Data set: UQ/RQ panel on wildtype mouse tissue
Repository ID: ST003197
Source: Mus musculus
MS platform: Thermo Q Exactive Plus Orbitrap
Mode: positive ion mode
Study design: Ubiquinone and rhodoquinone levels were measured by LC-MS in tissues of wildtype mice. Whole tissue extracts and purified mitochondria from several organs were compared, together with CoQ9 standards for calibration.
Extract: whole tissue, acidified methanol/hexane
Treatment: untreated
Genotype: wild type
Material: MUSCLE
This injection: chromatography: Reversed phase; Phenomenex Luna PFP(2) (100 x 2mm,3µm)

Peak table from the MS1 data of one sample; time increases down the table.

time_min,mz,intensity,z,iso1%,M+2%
6.04,667.416,2.5e4,-,-,-
6.04,672.536,2.4e4,-,-,-
6.04,755.571,2.3e4,1,69,-
6.04,968.688,2.2e4,-,-,-
6.04,831.627,2.0e4,-,-,-
6.05,948.818,5.3e4,-,-,-
6.05,874.779,2.2e4,-,-,-
6.06,947.713,3.7e4,-,-,-
6.06,604.619,2.2e4,-,-,-
6.06,751.507,2.0e4,-,-,-
6.10,858.647,5.3e4,-,-,-
6.10,942.730,5.1e4,-,-,-
6.10,687.401,5.0e4,-,-,-
6.10,818.451,4.8e4,-,-,-
6.10,671.461,4.6e4,-,-,-
6.10,757.577,4.2e4,-,-,-
6.10,639.347,3.9e4,-,-,-
6.10,900.677,3.5e4,-,-,-
6.10,766.521,3.3e4,-,-,-
6.10,721.496,3.3e4,-,-,-
6.10,633.433,3.3e4,-,-,-
6.10,683.448,3.2e4,-,-,-
6.10,830.630,3.2e4,-,-,-
6.10,851.598,3.0e4,-,-,-
6.10,634.646,3.0e4,-,-,-
6.10,627.596,2.8e4,-,-,-
6.10,977.698,2.6e4,-,-,-
6.10,733.544,2.6e4,-,-,-
6.10,960.712,2.5e4,-,-,-
6.10,618.420,2.5e4,-,-,-
6.10,705.502,2.4e4,-,-,-
6.10,985.697,2.3e4,-,-,-
6.10,614.810,2.0e4,-,-,-
6.11,813.610,4.6e4,-,-,-
6.11,793.561,4.1e4,-,-,-
6.11,785.573,4.0e4,-,-,-
6.11,662.438,3.0e4,-,-,-
6.11,769.602,3.0e4,-,-,-
6.11,681.491,2.9e4,-,-,-
6.11,825.588,2.8e4,1,65,-
